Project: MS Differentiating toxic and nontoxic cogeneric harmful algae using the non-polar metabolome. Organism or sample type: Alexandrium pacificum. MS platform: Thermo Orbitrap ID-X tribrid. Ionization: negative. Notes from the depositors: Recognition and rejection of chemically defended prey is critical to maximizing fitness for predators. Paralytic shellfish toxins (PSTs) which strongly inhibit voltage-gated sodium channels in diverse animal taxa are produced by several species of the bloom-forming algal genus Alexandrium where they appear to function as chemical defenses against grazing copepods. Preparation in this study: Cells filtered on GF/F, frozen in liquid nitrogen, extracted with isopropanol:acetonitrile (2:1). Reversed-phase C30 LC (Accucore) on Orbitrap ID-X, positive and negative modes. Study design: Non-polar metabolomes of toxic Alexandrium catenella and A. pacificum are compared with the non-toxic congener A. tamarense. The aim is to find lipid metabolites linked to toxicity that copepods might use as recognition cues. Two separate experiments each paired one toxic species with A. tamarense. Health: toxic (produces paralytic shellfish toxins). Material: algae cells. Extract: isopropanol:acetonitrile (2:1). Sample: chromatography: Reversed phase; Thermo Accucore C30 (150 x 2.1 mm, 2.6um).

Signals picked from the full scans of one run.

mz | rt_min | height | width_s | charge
764.436 | 3.08 | 4.0e5 | 3 | 1
1093.617 | 3.08 | 2.8e5 | 4 | 1
781.478 | 3.08 | 2.5e5 | 4 | 1
931.689 | 3.08 | 2.4e5 | 4 | 1
1072.520 | 3.08 | 1.9e5 | 4 | 1
505.333 | 3.08 | 1.4e5 | 4 | -
958.567 | 3.08 | 1.2e5 | 2 | 1
802.548 | 3.08 | 1.2e5 | 4 | -
792.473 | 3.08 | 8.7e4 | 3 | -
773.500 | 3.09 | 4.6e5 | 11 | -
704.495 | 3.09 | 4.2e5 | 3 | 1
619.530 | 3.09 | 2.4e5 | 11 | 1
673.468 | 3.09 | 2.0e5 | 7 | 1
679.434 | 3.09 | 1.9e5 | 4 | 1
677.572 | 3.09 | 1.8e5 | 12 | -
751.609 | 3.09 | 1.6e5 | 12 | -
715.455 | 3.09 | 1.5e5 | 4 | -
673.445 | 3.09 | 1.3e5 | 2 | -
725.594 | 3.09 | 1.3e5 | 8 | -
592.502 | 3.09 | 1.2e5 | 13 | -
401.005 | 3.09 | 9.9e4 | 14 | -
668.466 | 3.09 | 9.8e4 | 3 | -
927.617 | 3.09 | 9.0e4 | 3 | -
683.547 | 3.09 | 8.8e4 | 6 | -
525.417 | 3.09 | 8.7e4 | 16 | -
384.189 | 3.10 | 4.5e5 | 3 | 1
651.557 | 3.10 | 4.5e5 | 9 | 1
159.975 | 3.10 | 4.1e5 | 5 | -
439.380 | 3.10 | 3.7e5 | 17 | -
814.530 | 3.10 | 2.5e5 | 3 | -
381.195 | 3.10 | 2.2e5 | 3 | -
803.441 | 3.10 | 1.8e5 | 8 | -
715.479 | 3.10 | 1.8e5 | 7 | -
625.541 | 3.10 | 1.8e5 | 9 | 1
539.506 | 3.10 | 1.7e5 | 11 | 1
709.599 | 3.10 | 1.7e5 | 8 | 1
612.430 | 3.10 | 1.6e5 | 4 | -
567.463 | 3.10 | 1.6e5 | 4 | -
723.578 | 3.10 | 1.6e5 | 8 | -
691.588 | 3.10 | 1.5e5 | 30 | 1
678.495 | 3.10 | 1.4e5 | 4 | -
156.981 | 3.10 | 1.4e5 | 5 | -
668.555 | 3.10 | 1.1e5 | 9 | -
502.355 | 3.10 | 1.1e5 | 5 | -
619.436 | 3.10 | 1.1e5 | 4 | -
705.471 | 3.10 | 1.0e5 | 12 | -
467.014 | 3.10 | 9.2e4 | 13 | -
224.996 | 3.10 | 9.0e4 | 4 | -
791.641 | 3.10 | 8.8e4 | 10 | -
767.604 | 3.10 | 8.5e4 | 25 | -
672.497 | 3.10 | 3.7e5 | 4 | 1
481.463 | 3.10 | 2.6e5 | 6 | 1
791.511 | 3.10 | 2.5e5 | 6 | 1
796.504 | 3.10 | 2.4e5 | 4 | 1
283.265 | 3.10 | 2.0e5 | 4 | -
1544.060 | 3.10 | 2.0e5 | 3 | -
855.595 | 3.10 | 1.9e5 | 4 | 1
707.583 | 3.10 | 1.8e5 | 23 | 1
582.518 | 3.10 | 1.6e5 | 7 | -
721.599 | 3.10 | 1.5e5 | 11 | -
760.455 | 3.10 | 1.5e5 | 3 | -
702.472 | 3.10 | 1.4e5 | 5 | -
173.436 | 3.10 | 1.4e5 | 11 | -
816.481 | 3.10 | 1.3e5 | 3 | -
694.571 | 3.10 | 1.1e5 | 14 | -
666.576 | 3.10 | 1.1e5 | 16 | -
428.187 | 3.10 | 1.1e5 | 4 | -
583.038 | 3.10 | 1.1e5 | 29 | -
711.578 | 3.10 | 9.8e4 | 14 | -
781.620 | 3.10 | 9.4e4 | 8 | -
440.998 | 3.10 | 9.3e4 | 17 | -
451.039 | 3.10 | 9.0e4 | 15 | -
669.404 | 3.11 | 5.0e5 | 4 | 1
858.501 | 3.11 | 3.7e5 | 3 | 1
669.452 | 3.11 | 2.3e5 | 5 | 1
231.932 | 3.11 | 1.4e5 | 4 | -
867.507 | 3.11 | 1.2e5 | 3 | -
719.583 | 3.11 | 1.1e5 | 17 | -
194.989 | 3.11 | 1.0e5 | 21 | -
790.548 | 3.12 | 5.4e5 | 4 | 1
1638.024 | 3.12 | 4.5e5 | 3 | 1
788.486 | 3.12 | 2.8e5 | 4 | -
1253.773 | 3.12 | 2.5e5 | 3 | 1
703.456 | 3.12 | 2.5e5 | 6 | -
977.486 | 3.12 | 2.1e5 | 4 | 1
641.463 | 3.12 | 1.7e5 | 6 | -
691.470 | 3.12 | 1.5e5 | 9 | -
1674.102 | 3.12 | 1.3e5 | 2 | -
737.594 | 3.12 | 1.2e5 | 12 | -
159.979 | 3.12 | 1.1e5 | 4 | -
696.542 | 3.12 | 1.1e5 | 6 | -
669.567 | 3.12 | 1.1e5 | 8 | -
180.989 | 3.12 | 1.0e5 | 35 | -
768.527 | 3.12 | 9.6e4 | 3 | -
804.444 | 3.12 | 8.9e4 | 7 | -
737.630 | 3.12 | 8.8e4 | 4 | -
662.446 | 3.13 | 4.8e5 | 4 | -
663.448 | 3.13 | 4.3e5 | 6 | -
853.511 | 3.13 | 4.2e5 | 3 | 1
749.569 | 3.13 | 1.5e5 | 3 | -
717.494 | 3.13 | 1.4e5 | 4 | -
763.609 | 3.13 | 1.1e5 | 22 | -
174.956 | 3.13 | 1.0e5 | 24 | -
483.009 | 3.13 | 9.9e4 | 35 | -
611.033 | 3.13 | 8.8e4 | 7 | -
752.613 | 3.13 | 8.7e4 | 6 | -
821.652 | 3.13 | 8.6e4 | 20 | -
383.014 | 3.13 | 8.5e4 | 9 | -
866.579 | 3.14 | 4.8e5 | 4 | 1
763.389 | 3.14 | 2.6e5 | 4 | 1
549.490 | 3.15 | 3.4e5 | 9 | 1
1559.980 | 3.15 | 3.2e5 | 3 | 1
813.483 | 3.15 | 3.0e5 | 4 | 1
939.530 | 3.15 | 2.9e5 | 4 | 1
665.572 | 3.15 | 2.5e5 | 10 | -
729.471 | 3.15 | 1.8e5 | 6 | 1
501.036 | 3.15 | 9.9e4 | 20 | -
594.518 | 3.16 | 4.8e5 | 9 | 1
397.369 | 3.16 | 4.5e5 | 7 | -
649.411 | 3.16 | 2.9e5 | 4 | 1
1055.595 | 3.16 | 9.9e4 | 4 | -
591.535 | 3.16 | 8.9e4 | 8 | -
199.805 | 3.17 | 4.0e5 | 3 | -
1527.942 | 3.17 | 3.2e5 | 3 | 1
172.830 | 3.17 | 2.7e5 | 3 | -
641.478 | 3.17 | 2.4e5 | 3 | 1
495.370 | 3.17 | 2.1e5 | 3 | -
766.547 | 3.17 | 1.6e5 | 4 | 1
728.459 | 3.17 | 1.6e5 | 3 | -
174.829 | 3.17 | 1.3e5 | 2 | -
172.832 | 3.17 | 1.3e5 | 3 | -
639.382 | 3.17 | 1.1e5 | 3 | -
427.391 | 3.17 | 1.0e5 | 3 | -
493.427 | 3.18 | 4.1e5 | 6 | -
168.836 | 3.18 | 3.7e5 | 3 | -
899.443 | 3.18 | 2.2e5 | 4 | 1
692.421 | 3.18 | 1.9e5 | 3 | -
607.567 | 3.18 | 1.7e5 | 11 | 1
1549.924 | 3.18 | 1.6e5 | 2 | 1
704.459 | 3.18 | 1.3e5 | 7 | -
769.464 | 3.18 | 1.2e5 | 4 | -
733.574 | 3.18 | 1.1e5 | 3 | 1
705.604 | 3.18 | 1.0e5 | 6 | -
522.462 | 3.18 | 1.0e5 | 5 | -
887.532 | 3.18 | 9.9e4 | 3 | -
563.467 | 3.18 | 8.6e4 | 6 | -
741.495 | 3.19 | 3.8e5 | 7 | 1
411.384 | 3.19 | 3.2e5 | 4 | 1
1535.981 | 3.19 | 1.7e5 | 3 | 1
391.001 | 3.19 | 1.3e5 | 6 | -
911.585 | 3.19 | 1.2e5 | 4 | -
459.329 | 3.19 | 1.2e5 | 6 | -
485.330 | 3.19 | 9.6e4 | 5 | -
665.463 | 3.20 | 4.8e5 | 6 | 1
807.482 | 3.20 | 3.0e5 | 3 | 1
600.430 | 3.20 | 2.3e5 | 6 | 1
711.505 | 3.20 | 2.2e5 | 6 | 1
656.466 | 3.20 | 2.0e5 | 3 | 1
1143.633 | 3.20 | 1.1e5 | 4 | 1
638.446 | 3.20 | 1.0e5 | 3 | -
332.998 | 3.20 | 9.3e4 | 8 | -
885.499 | 3.21 | 4.7e5 | 3 | 1
981.580 | 3.21 | 2.3e5 | 3 | -
485.433 | 3.21 | 1.8e5 | 4 | 1
780.472 | 3.21 | 1.6e5 | 2 | -
877.216 | 3.22 | 3.3e5 | 3 | 1
1111.589 | 3.22 | 2.0e5 | 4 | 1
734.482 | 3.22 | 1.6e5 | 3 | -
1086.535 | 3.22 | 1.5e5 | 4 | 1
1636.067 | 3.22 | 1.1e5 | 2 | -
537.018 | 3.22 | 8.7e4 | 19 | -
1788.192 | 3.23 | 4.2e5 | 3 | 1
1065.271 | 3.23 | 2.3e5 | 3 | 1
731.558 | 3.23 | 2.0e5 | 4 | 1
772.558 | 3.23 | 1.7e5 | 4 | 1
768.482 | 3.23 | 1.2e5 | 4 | -
1689.110 | 3.23 | 9.6e4 | 2 | 1
837.516 | 3.24 | 4.6e5 | 4 | 1
906.566 | 3.24 | 2.2e5 | 4 | 1
931.564 | 3.24 | 2.1e5 | 3 | 1
355.019 | 3.24 | 1.6e5 | 26 | -
1915.199 | 3.24 | 1.6e5 | 3 | 1
1052.570 | 3.24 | 1.1e5 | 3 | 1
495.479 | 3.24 | 9.3e4 | 6 | -
828.548 | 3.25 | 2.2e5 | 3 | 1
751.467 | 3.25 | 1.3e5 | 4 | 1
739.479 | 3.25 | 1.2e5 | 4 | 1
849.549 | 3.25 | 1.1e5 | 4 | 1
788.486 | 3.26 | 1.2e5 | 4 | -
992.563 | 3.26 | 8.8e4 | 3 | -
1688.160 | 3.27 | 3.2e5 | 3 | 1
818.496 | 3.27 | 3.0e5 | 3 | 1
753.471 | 3.27 | 2.7e5 | 5 | 1
226.995 | 3.27 | 1.1e5 | 28 | -
691.455 | 3.28 | 4.2e5 | 4 | 1
839.498 | 3.28 | 2.5e5 | 5 | 1
637.577 | 3.28 | 1.5e5 | 14 | -
1588.129 | 3.29 | 5.2e5 | 4 | 1
806.535 | 3.29 | 2.3e5 | 6 | 1
575.504 | 3.29 | 2.1e5 | 6 | 1
706.511 | 3.29 | 1.9e5 | 5 | -
493.463 | 3.29 | 1.9e5 | 8 | 1
663.557 | 3.29 | 1.6e5 | 27 | 1
1639.093 | 3.29 | 1.2e5 | 3 | 1
569.421 | 3.29 | 1.0e5 | 4 | -
716.532 | 3.30 | 5.0e5 | 4 | 1
743.511 | 3.30 | 3.5e5 | 4 | 1
650.500 | 3.30 | 3.3e5 | 4 | 1
935.514 | 3.30 | 1.8e5 | 4 | 1
1422.993 | 3.30 | 1.6e5 | 3 | 1
737.630 | 3.30 | 1.4e5 | 15 | -
633.546 | 3.30 | 1.2e5 | 9 | -
715.479 | 3.30 | 1.2e5 | 11 | 1
273.017 | 3.30 | 1.0e5 | 13 | -
679.588 | 3.31 | 2.7e5 | 6 | 1
423.384 | 3.31 | 2.1e5 | 6 | 1
688.462 | 3.31 | 1.4e5 | 4 | -
607.530 | 3.32 | 4.9e5 | 9 | 1
789.483 | 3.32 | 4.9e5 | 4 | 1
831.538 | 3.32 | 4.2e5 | 5 | 1
651.426 | 3.32 | 4.0e5 | 4 | 1
563.504 | 3.32 | 3.5e5 | 9 | 1
453.395 | 3.32 | 2.9e5 | 8 | 1
779.487 | 3.32 | 2.5e5 | 5 | 1
605.551 | 3.32 | 1.7e5 | 8 | 1
705.471 | 3.32 | 1.3e5 | 6 | -
952.538 | 3.32 | 1.3e5 | 6 | 1
729.471 | 3.32 | 1.2e5 | 4 | -
985.519 | 3.32 | 1.1e5 | 7 | 1
805.657 | 3.32 | 8.6e4 | 9 | -
760.558 | 3.33 | 3.2e5 | 4 | 1
694.437 | 3.33 | 3.1e5 | 4 | -
748.498 | 3.34 | 2.3e5 | 3 | 1
639.556 | 3.34 | 1.6e5 | 10 | 1
765.404 | 3.34 | 1.4e5 | 4 | -
549.433 | 3.34 | 1.2e5 | 3 | -
714.471 | 3.34 | 1.1e5 | 6 | -
741.471 | 3.34 | 1.1e5 | 5 | -
767.495 | 3.34 | 4.3e5 | 4 | 1
890.600 | 3.34 | 1.8e5 | 4 | 1
763.421 | 3.34 | 1.7e5 | 3 | 1
688.492 | 3.34 | 1.5e5 | 5 | 1
785.459 | 3.34 | 1.4e5 | 3 | -
670.482 | 3.34 | 1.2e5 | 4 | 1
794.488 | 3.34 | 1.2e5 | 3 | -
874.605 | 3.34 | 1.1e5 | 9 | -
539.481 | 3.34 | 8.8e4 | 14 | -
821.553 | 3.35 | 3.8e5 | 4 | 1
815.499 | 3.35 | 2.0e5 | 4 | 1
465.018 | 3.35 | 1.0e5 | 12 | -
654.576 | 3.35 | 9.5e4 | 12 | -
781.456 | 3.36 | 2.2e5 | 3 | -
657.450 | 3.36 | 1.4e5 | 4 | -
955.564 | 3.36 | 1.1e5 | 4 | -
218.989 | 3.36 | 9.3e4 | 22 | -
643.479 | 3.37 | 2.7e5 | 4 | 1
656.417 | 3.37 | 2.2e5 | 5 | -
993.664 | 3.37 | 1.6e5 | 4 | 1
755.487 | 3.37 | 1.1e5 | 5 | 1
984.839 | 3.38 | 5.5e5 | 4 | 1
855.487 | 3.38 | 1.6e5 | 4 | 1
691.479 | 3.39 | 4.3e5 | 9 | 1
918.610 | 3.39 | 4.2e5 | 4 | 1
653.572 | 3.39 | 2.2e5 | 12 | -
623.562 | 3.39 | 1.7e5 | 8 | -
1183.909 | 3.39 | 1.4e5 | 3 | -
931.552 | 3.39 | 1.4e5 | 4 | 1
589.520 | 3.39 | 1.3e5 | 4 | -
509.395 | 3.40 | 5.4e5 | 4 | 1
652.479 | 3.40 | 2.6e5 | 4 | 1
693.494 | 3.40 | 2.3e5 | 4 | 1
591.535 | 3.40 | 1.6e5 | 11 | -
604.407 | 3.40 | 1.4e5 | 4 | -
458.397 | 3.41 | 5.3e5 | 4 | 1
159.975 | 3.41 | 4.4e5 | 6 | -
651.484 | 3.41 | 3.9e5 | 5 | 1
878.600 | 3.41 | 2.3e5 | 4 | 1
551.506 | 3.41 | 2.2e5 | 14 | 1
156.981 | 3.41 | 1.7e5 | 6 | -
623.435 | 3.41 | 1.6e5 | 7 | 1
773.500 | 3.41 | 1.3e5 | 5 | 1
439.416 | 3.41 | 1.2e5 | 8 | -
194.989 | 3.41 | 1.2e5 | 10 | -
902.583 | 3.41 | 1.0e5 | 3 | -
300.992 | 3.41 | 9.6e4 | 33 | -
725.500 | 3.41 | 9.5e4 | 6 | -
447.027 | 3.41 | 9.2e4 | 30 | -
244.986 | 3.41 | 9.2e4 | 22 | -
677.609 | 3.41 | 9.1e4 | 17 | -
242.987 | 3.41 | 9.0e4 | 37 | -
467.411 | 3.42 | 3.3e5 | 7 | 1
689.463 | 3.42 | 3.2e5 | 5 | 1
949.536 | 3.42 | 2.4e5 | 4 | 1
619.530 | 3.42 | 1.9e5 | 11 | 1
842.579 | 3.42 | 1.8e5 | 6 | 1
505.464 | 3.42 | 1.8e5 | 6 | -
791.543 | 3.42 | 1.7e5 | 4 | 1
663.593 | 3.42 | 1.4e5 | 12 | -
1006.578 | 3.42 | 1.3e5 | 3 | -
609.473 | 3.42 | 1.2e5 | 4 | -
553.390 | 3.42 | 1.2e5 | 4 | -
1010.854 | 3.43 | 4.4e5 | 3 | 1
507.443 | 3.43 | 2.8e5 | 8 | -
683.420 | 3.43 | 1.5e5 | 4 | -
680.430 | 3.43 | 1.5e5 | 4 | 1
425.400 | 3.43 | 1.3e5 | 13 | -
1283.702 | 3.43 | 1.2e5 | 4 | 1
521.422 | 3.43 | 1.1e5 | 5 | -
845.554 | 3.43 | 1.1e5 | 2 | -
818.579 | 3.44 | 3.5e5 | 3 | 1
861.585 | 3.44 | 2.2e5 | 5 | 1
664.516 | 3.44 | 1.5e5 | 4 | -
833.808 | 3.44 | 1.4e5 | 5 | 1
823.525 | 3.44 | 9.9e4 | 4 | -
1140.891 | 3.44 | 8.8e4 | 2 | -
326.988 | 3.44 | 8.8e4 | 13 | -
743.487 | 3.45 | 5.1e5 | 4 | -
509.495 | 3.45 | 3.3e5 | 5 | 1
437.400 | 3.45 | 3.3e5 | 6 | 1
635.562 | 3.45 | 3.1e5 | 14 | 1
903.887 | 3.45 | 3.0e5 | 4 | 1
813.516 | 3.45 | 2.8e5 | 4 | 1
933.502 | 3.45 | 2.4e5 | 3 | 1
627.484 | 3.45 | 2.0e5 | 6 | -
792.527 | 3.45 | 1.9e5 | 4 | 1
694.607 | 3.45 | 1.1e5 | 10 | -
368.999 | 3.45 | 1.0e5 | 18 | -
889.834 | 3.45 | 9.8e4 | 4 | -
567.535 | 3.45 | 9.6e4 | 11 | -
630.423 | 3.45 | 9.0e4 | 4 | -
170.833 | 3.46 | 3.2e5 | 3 | -
168.836 | 3.46 | 1.7e5 | 3 | -
869.542 | 3.46 | 1.6e5 | 3 | 1
919.552 | 3.46 | 1.4e5 | 2 | 1
609.546 | 3.46 | 4.8e5 | 4 | 1
697.449 | 3.46 | 4.8e5 | 3 | 1
197.808 | 3.46 | 4.7e5 | 3 | -
195.811 | 3.46 | 3.1e5 | 2 | -
629.465 | 3.46 | 2.0e5 | 6 | -
199.805 | 3.46 | 1.9e5 | 3 | -
172.830 | 3.46 | 1.4e5 | 4 | -
231.932 | 3.46 | 1.4e5 | 7 | -
710.477 | 3.46 | 1.3e5 | 3 | -
889.616 | 3.46 | 1.2e5 | 3 | -
499.380 | 3.46 | 1.2e5 | 4 | -
696.453 | 3.46 | 1.2e5 | 3 | -
1079.287 | 3.46 | 1.1e5 | 4 | -
678.576 | 3.46 | 1.1e5 | 23 | -
545.422 | 3.46 | 1.0e5 | 16 | -
549.454 | 3.46 | 9.1e4 | 2 | -
621.546 | 3.47 | 4.1e5 | 9 | 1
721.449 | 3.47 | 3.1e5 | 4 | 1
1064.536 | 3.47 | 1.7e5 | 5 | 1
173.436 | 3.47 | 1.5e5 | 10 | -
650.500 | 3.47 | 1.4e5 | 4 | -
720.453 | 3.47 | 1.3e5 | 2 | -
1632.004 | 3.47 | 1.3e5 | 3 | 1
686.500 | 3.47 | 1.2e5 | 3 | -
677.442 | 3.48 | 2.4e5 | 3 | -
649.577 | 3.48 | 2.4e5 | 6 | 1
1618.054 | 3.48 | 2.3e5 | 3 | 1
625.468 | 3.48 | 1.0e5 | 5 | -
863.451 | 3.48 | 8.6e4 | 4 | -
769.484 | 3.49 | 4.3e5 | 5 | 1
678.446 | 3.49 | 2.0e5 | 3 | -
865.408 | 3.49 | 1.9e5 | 4 | 1
173.435 | 3.49 | 1.7e5 | 10 | -
813.481 | 3.49 | 1.3e5 | 4 | 1
774.516 | 3.49 | 1.0e5 | 4 | -
770.487 | 3.50 | 1.0e5 | 3 | -
713.485 | 3.50 | 8.5e4 | 4 | -
834.474 | 3.51 | 5.3e5 | 6 | -
730.475 | 3.51 | 3.2e5 | 4 | 1
1553.955 | 3.51 | 3.0e5 | 4 | 1
1600.044 | 3.51 | 2.8e5 | 4 | 1
640.461 | 3.51 | 2.4e5 | 7 | 1
1632.071 | 3.51 | 1.9e5 | 4 | 1
845.505 | 3.51 | 1.3e5 | 3 | -
451.039 | 3.51 | 1.2e5 | 38 | -
759.491 | 3.51 | 1.0e5 | 4 | -
771.546 | 3.51 | 1.0e5 | 4 | -
805.503 | 3.51 | 1.0e5 | 5 | -
1438.983 | 3.51 | 1.0e5 | 3 | -
849.585 | 3.52 | 2.0e5 | 5 | 1
901.458 | 3.52 | 1.3e5 | 6 | -
809.490 | 3.52 | 9.7e4 | 4 | 1
1238.782 | 3.52 | 9.6e4 | 3 | -
809.509 | 3.52 | 9.1e4 | 3 | -
449.007 | 3.52 | 9.1e4 | 7 | -
794.506 | 3.53 | 4.1e5 | 4 | -
628.461 | 3.53 | 3.7e5 | 7 | -
819.527 | 3.53 | 3.6e5 | 4 | 1
1386.981 | 3.53 | 1.5e5 | 4 | 1
714.478 | 3.53 | 1.5e5 | 3 | -
620.489 | 3.53 | 1.4e5 | 4 | -
651.026 | 3.53 | 8.7e4 | 18 | -
957.580 | 3.54 | 3.3e5 | 4 | 1
877.580 | 3.54 | 2.4e5 | 4 | 1
734.483 | 3.56 | 2.6e5 | 2 | 1
1495.059 | 3.56 | 1.6e5 | 2 | 1
